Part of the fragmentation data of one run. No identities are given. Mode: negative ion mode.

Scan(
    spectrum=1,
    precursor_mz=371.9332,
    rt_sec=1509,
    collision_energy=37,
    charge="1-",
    mzs=np.array([126.9050]),
    intensities=np.array([100.00])
)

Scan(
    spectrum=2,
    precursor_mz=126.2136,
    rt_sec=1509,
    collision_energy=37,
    mzs=np.array([51.0311,54.9995,70.0096,71.9864,71.9897]),
    intensities=np.array([80.92,69.76,67.09,94.34,100.00])
)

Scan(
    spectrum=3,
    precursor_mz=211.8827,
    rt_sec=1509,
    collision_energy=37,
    mzs=np.array([65.1520,81.4413,90.5646,126.9051,127.0483,211.8821]),
    intensities=np.array([2.58,2.66,2.45,100.00,2.60,6.06])
)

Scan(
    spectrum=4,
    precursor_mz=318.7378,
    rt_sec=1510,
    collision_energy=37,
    mzs=np.array([64.0684,126.9050,318.7377]),
    intensities=np.array([3.03,24.87,100.00])
)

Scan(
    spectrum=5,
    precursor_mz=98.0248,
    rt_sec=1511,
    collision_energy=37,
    mzs=np.array([62.6623,66.9631,72.3607,77.9753,92.6782,94.1918,98.0247]),
    intensities=np.array([41.97,46.31,100.00,55.96,40.16,51.17,71.78])
)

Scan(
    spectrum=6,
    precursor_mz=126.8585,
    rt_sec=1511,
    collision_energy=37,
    mzs=np.array([126.9050,127.0493]),
    intensities=np.array([100.00,0.56])
)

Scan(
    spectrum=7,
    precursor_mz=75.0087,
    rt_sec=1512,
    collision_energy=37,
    mzs=np.array([72.9932,75.0089]),
    intensities=np.array([7.01,100.00])
)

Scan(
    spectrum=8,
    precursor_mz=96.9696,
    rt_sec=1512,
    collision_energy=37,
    mzs=np.array([78.9590,96.9695]),
    intensities=np.array([100.00,10.86])
)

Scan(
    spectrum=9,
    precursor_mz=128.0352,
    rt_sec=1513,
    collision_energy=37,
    mzs=np.array([66.8555,72.5107,99.7469,124.7794,128.0356]),
    intensities=np.array([9.14,15.69,8.60,8.89,100.00])
)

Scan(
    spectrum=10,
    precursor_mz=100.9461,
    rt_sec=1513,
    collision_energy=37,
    mzs=np.array([84.9511,100.9460]),
    intensities=np.array([4.08,100.00])
)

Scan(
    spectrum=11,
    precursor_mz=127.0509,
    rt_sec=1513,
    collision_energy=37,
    mzs=np.array([126.9050]),
    intensities=np.array([100.00])
)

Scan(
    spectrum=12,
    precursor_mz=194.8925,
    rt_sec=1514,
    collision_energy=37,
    mzs=np.array([126.9050,194.8928]),
    intensities=np.array([100.00,3.41])
)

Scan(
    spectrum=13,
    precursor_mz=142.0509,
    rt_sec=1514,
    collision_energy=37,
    mzs=np.array([52.0410,75.8970,127.0120]),
    intensities=np.array([100.00,80.43,91.76])
)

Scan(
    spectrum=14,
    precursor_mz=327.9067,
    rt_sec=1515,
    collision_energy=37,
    mzs=np.array([126.9051]),
    intensities=np.array([100.00])
)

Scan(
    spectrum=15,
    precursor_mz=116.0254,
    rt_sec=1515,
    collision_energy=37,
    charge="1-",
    mzs=np.array([73.0296,88.6352,90.0099,92.2455,99.0088,99.5509,101.5541]),
    intensities=np.array([100.00,8.33,29.42,6.81,11.45,7.94,7.07])
)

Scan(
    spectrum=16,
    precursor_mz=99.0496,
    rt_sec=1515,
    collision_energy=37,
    mzs=np.array([82.9542]),
    intensities=np.array([100.00])
)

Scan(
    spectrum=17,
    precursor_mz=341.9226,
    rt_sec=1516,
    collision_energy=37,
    mzs=np.array([53.2374,126.9051,127.2768]),
    intensities=np.array([2.08,100.00,2.13])
)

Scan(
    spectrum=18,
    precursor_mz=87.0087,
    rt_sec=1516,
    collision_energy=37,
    mzs=np.array([55.2179,59.6223,62.3617,62.4625,74.6361,78.0024]),
    intensities=np.array([91.85,93.41,89.01,86.13,100.00,84.13])
)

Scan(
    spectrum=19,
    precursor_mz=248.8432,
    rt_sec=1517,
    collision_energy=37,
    mzs=np.array([98.9491,112.9859,126.9051,248.8435]),
    intensities=np.array([100.00,2.77,9.81,17.96])
)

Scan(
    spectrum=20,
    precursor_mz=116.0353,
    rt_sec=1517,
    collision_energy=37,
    mzs=np.array([55.2672,56.9452,72.4684,89.0147,94.4975]),
    intensities=np.array([8.86,8.13,11.99,100.00,7.48])
)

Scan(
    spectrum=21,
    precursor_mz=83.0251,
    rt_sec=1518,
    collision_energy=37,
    mzs=np.array([58.5675,65.3555,66.8099,70.5155,72.5523,83.0251]),
    intensities=np.array([2.63,2.57,2.46,2.47,3.31,100.00])
)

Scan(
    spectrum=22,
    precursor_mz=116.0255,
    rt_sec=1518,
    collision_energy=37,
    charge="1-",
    mzs=np.array([72.5544,73.0295,93.2827,112.3294]),
    intensities=np.array([14.51,100.00,9.52,10.72])
)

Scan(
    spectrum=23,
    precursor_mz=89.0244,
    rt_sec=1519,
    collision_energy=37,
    mzs=np.array([54.7296,72.5724,72.5760,85.0142,89.0244]),
    intensities=np.array([5.13,5.79,5.82,4.86,100.00])
)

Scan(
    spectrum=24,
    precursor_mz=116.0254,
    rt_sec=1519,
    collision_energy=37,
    mzs=np.array([89.0147,95.9731,116.0255]),
    intensities=np.array([100.00,8.17,96.83])
)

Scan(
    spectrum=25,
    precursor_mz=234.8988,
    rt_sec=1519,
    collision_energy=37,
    mzs=np.array([60.9736,85.0043,126.9050,204.2530]),
    intensities=np.array([7.06,34.45,100.00,9.31])
)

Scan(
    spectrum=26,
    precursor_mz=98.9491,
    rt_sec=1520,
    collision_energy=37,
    mzs=np.array([82.9542,98.9491]),
    intensities=np.array([3.81,100.00])
)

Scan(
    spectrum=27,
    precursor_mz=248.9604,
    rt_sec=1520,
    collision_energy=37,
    mzs=np.array([98.9492,112.9859,126.9051]),
    intensities=np.array([100.00,2.98,10.25])
)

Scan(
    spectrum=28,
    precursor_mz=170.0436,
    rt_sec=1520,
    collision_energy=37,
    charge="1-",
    mzs=np.array([50.4971,61.2543,61.4614,61.8365,62.4994,98.1725,102.0560,115.7712,119.4594]),
    intensities=np.array([4.97,5.31,5.51,5.58,5.09,5.51,100.00,4.61,4.95])
)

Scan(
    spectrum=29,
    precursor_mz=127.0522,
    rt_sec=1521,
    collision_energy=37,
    mzs=np.array([126.9052,127.0499]),
    intensities=np.array([100.00,1.00])
)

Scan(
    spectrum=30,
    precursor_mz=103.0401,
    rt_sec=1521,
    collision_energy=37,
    mzs=np.array([59.0137,67.0306,103.0403]),
    intensities=np.array([100.00,3.67,7.98])
)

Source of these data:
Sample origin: Mus musculus
MS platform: Thermo Q Exactive Plus Orbitrap
This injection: time: 60 min after glutamine; material: primary hepatocytes; treatment: 5 mM glutamine resupply after glutamine-free medium; genotype: GLS2 knockout; chromatography: Other; HILICpak VT50 2D column (150 mm x 2.0 mm, 5 µm particle size, Shodex, Japan)
Dataset: GLS2KO vs WT mouse hepatocytes
Repository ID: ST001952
